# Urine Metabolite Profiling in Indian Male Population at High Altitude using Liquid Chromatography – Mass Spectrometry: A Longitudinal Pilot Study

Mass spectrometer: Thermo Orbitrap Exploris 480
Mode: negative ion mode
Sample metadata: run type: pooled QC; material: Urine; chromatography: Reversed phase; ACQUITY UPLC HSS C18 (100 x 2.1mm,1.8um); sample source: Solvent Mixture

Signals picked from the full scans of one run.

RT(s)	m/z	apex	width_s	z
718	112.9854	4.6e6	23	-
722	100.9334	1.1e7	4	-
723	144.9230	2.4e6	24	-
724	128.0350	2.8e6	28	-
724	116.9283	1.9e6	13	-
728	115.9205	5.0e6	9	-
735	100.9334	9.6e6	20	-
736	115.9205	5.0e6	24	-
742	144.9230	2.0e6	12	-
752	160.8414	2.3e6	9	-
756	112.9854	4.3e6	29	-
756	128.0350	2.6e6	16	-
757	160.8414	2.1e6	6	-
758	195.8102	8.2e6	7	-
758	162.8385	2.1e6	23	-
765	100.9334	6.3e6	14	-
766	195.8102	7.2e6	16	-
766	115.9204	3.2e6	4	-
766	160.8414	2.2e6	19	-
767	115.9205	3.2e6	14	-
778	162.8385	2.1e6	8	-
781	112.9854	4.0e6	19	-
781	115.9205	2.6e6	38	-
782	115.9204	2.6e6	3	-
785	128.0350	2.5e6	26	-
786	195.8102	6.9e6	11	-
791	195.8102	7.6e6	14	-
791	160.8414	2.8e6	11	-
791	162.8385	2.5e6	15	-
796	160.8414	2.8e6	4	-
797	162.8385	2.7e6	8	-
800	100.9334	4.3e6	11	-
807	195.8102	5.7e6	13	-
809	128.0350	2.4e6	18	-
813	112.9854	4.0e6	9	-
813	208.0720	2.6e6	174	-
814	115.9205	2.1e6	6	-
816	160.8414	2.9e6	5	-
818	100.9334	3.5e6	19	-
819	115.9205	1.9e6	9	-
821	132.8675	2.4e6	98	-
823	162.8385	3.0e6	17	-
825	112.9854	3.4e6	9	-
828	195.8101	6.1e6	19	-
828	199.8042	3.8e6	14	-
828	162.8385	3.3e6	9	-
830	178.0503	1.1e7	20	-
839	162.8385	3.0e6	5	-
845	168.9887	3.9e6	8	-
845	223.7976	2.7e6	3	-
845	136.8624	2.6e6	5	-
845	221.7997	2.4e6	3	-
846	481.0590	1.7e7	3	1
846	112.9854	1.4e7	4	-
846	128.0349	9.1e6	3	-
846	258.9148	8.0e6	4	-
846	192.9281	5.0e6	4	-
846	146.9229	4.9e6	3	-
846	338.8575	4.9e6	3	-
846	151.0605	3.3e6	5	-
846	138.8597	3.1e6	4	-
846	180.9725	2.5e6	5	-
846	102.9334	2.4e6	3	-
847	336.8575	9.2e6	4	-
847	180.8989	9.1e6	4	-
847	230.0327	6.8e6	6	2
847	102.9486	6.6e6	4	-
847	228.0271	6.4e6	5	2
847	136.9094	6.3e6	5	-
847	170.8701	5.3e6	6	-
847	126.8807	5.1e6	6	-
847	170.8326	4.9e6	4	-
847	252.0375	4.3e6	5	-
847	172.8672	3.9e6	5	-
847	231.9307	3.6e6	10	-
847	326.8288	3.5e6	4	-
847	187.9411	2.8e6	5	-
847	512.9962	2.8e6	4	-
847	128.8777	2.8e6	8	-
847	245.0297	2.5e6	5	-
847	182.8960	2.4e6	4	-
847	349.8654	2.2e6	4	-
847	236.5261	2.2e6	6	-
847	310.8564	2.1e6	3	-
847	138.9064	2.0e6	6	-
847	316.7999	1.9e6	5	-
848	164.8354	1.7e7	8	-
848	238.0765	1.6e7	10	2
848	128.0350	1.3e7	11	1
848	379.1205	1.3e7	13	1
848	231.0505	7.7e6	14	2
848	244.0401	6.1e6	5	2
848	219.8445	4.0e6	9	-
848	158.8460	3.5e6	4	-
848	233.0661	3.4e6	6	2
848	247.0718	3.2e6	14	-
848	395.1153	2.7e6	14	1
848	221.8416	2.7e6	9	-
848	151.0065	2.4e6	7	-
848	177.0398	2.3e6	20	-
848	239.0743	2.0e6	7	2
848	475.0718	1.9e6	12	-
849	232.0583	1.4e7	14	2
849	255.8210	6.2e6	7	-
849	257.8181	6.1e6	7	-
849	245.0661	5.2e6	11	2
849	459.0770	5.1e6	12	1
849	225.0687	3.2e6	13	2
849	225.0588	3.2e6	12	2
849	449.1291	3.0e6	10	1
849	147.0294	2.5e6	29	-
849	259.8151	2.2e6	7	-
849	164.8356	1.4e7	11	-
849	207.8358	3.4e6	10	-
849	225.1123	2.3e6	22	-
850	199.0968	3.5e6	23	1
850	179.0707	2.5e6	20	-
850	197.0812	2.0e6	28	-
850	227.1280	2.0e6	36	-
850	185.0812	2.0e6	60	-
850	226.3886	1.9e6	8	-
851	126.0306	8.3e6	11	1
851	151.0607	4.1e6	7	-
851	171.0656	2.1e6	36	-
853	134.0607	4.0e6	20	1
854	193.8148	6.8e6	12	-
854	205.8388	5.2e6	23	-
854	119.0347	5.0e6	13	-
854	196.8106	3.3e6	14	-
854	161.8492	2.8e6	23	-
854	125.8728	2.5e6	11	-
854	209.8330	2.2e6	13	-
854	127.8699	2.0e6	21	-
855	201.8012	1.5e7	25	1
855	179.0536	6.3e6	22	-
855	207.8359	4.8e6	8	-
855	129.0190	3.6e6	19	-
855	181.0711	2.3e6	29	-
856	117.9284	2.6e6	4	-
857	163.8463	2.9e6	12	-
858	119.0347	5.2e6	5	-
859	128.0350	1.2e7	5	-
859	126.0306	8.4e6	13	-
859	112.9853	6.6e6	4	-
859	127.0146	3.7e6	43	-
859	112.0514	2.6e6	17	-
860	159.0657	2.5e6	27	-
861	201.1124	3.3e6	36	-
862	112.0514	2.5e6	16	-
864	119.0347	5.6e6	18	-
865	269.1496	2.7e6	56	-
865	173.0812	2.3e6	25	-
866	187.0969	4.6e6	23	-
867	128.0350	9.1e6	19	-
870	187.0969	3.8e6	4	-
870	187.0064	2.1e6	13	-
872	134.0607	3.0e6	18	-
872	173.0813	1.9e6	5	1
875	151.0607	2.6e6	10	-
877	201.8011	7.4e6	4	-
877	193.8148	3.3e6	13	-
880	126.0306	6.7e6	6	-
880	173.0812	2.3e6	7	-
880	151.0606	2.2e6	5	-
885	119.0347	5.0e6	8	-
885	173.0813	2.3e6	9	-
886	134.0607	2.9e6	6	-
887	126.0306	6.5e6	9	-
888	112.9853	2.0e6	10	-
891	126.0306	6.5e6	5	-
891	201.1124	2.7e6	24	-
892	179.0536	3.9e6	19	-
892	187.0969	4.1e6	14	-
892	151.0607	2.6e6	19	-
892	199.0967	1.9e6	12	-
893	134.0607	3.0e6	22	-
897	126.0306	6.6e6	7	-
897	159.0657	2.4e6	19	-
897	112.9853	2.3e6	11	-
900	201.8012	7.2e6	43	-
902	187.0969	3.4e6	6	-
903	151.0607	2.4e6	13	-
907	119.0347	5.3e6	9	-
907	187.0968	3.4e6	8	-
907	112.9853	2.3e6	8	-
909	201.1123	2.2e6	6	-
910	160.8414	6.3e6	21	-
911	126.0306	6.6e6	10	-
911	129.0190	2.0e6	16	-
913	119.0347	4.9e6	9	-
913	193.8148	3.0e6	13	-
915	112.9854	2.4e6	13	-
917	127.0146	3.0e6	15	-
920	119.0347	4.5e6	5	-
924	119.0347	4.3e6	5	-
924	179.0536	3.3e6	9	-
924	193.8149	2.6e6	7	-
925	127.0146	2.8e6	8	-
926	126.0306	7.0e6	4	-
927	193.8149	2.6e6	9	-
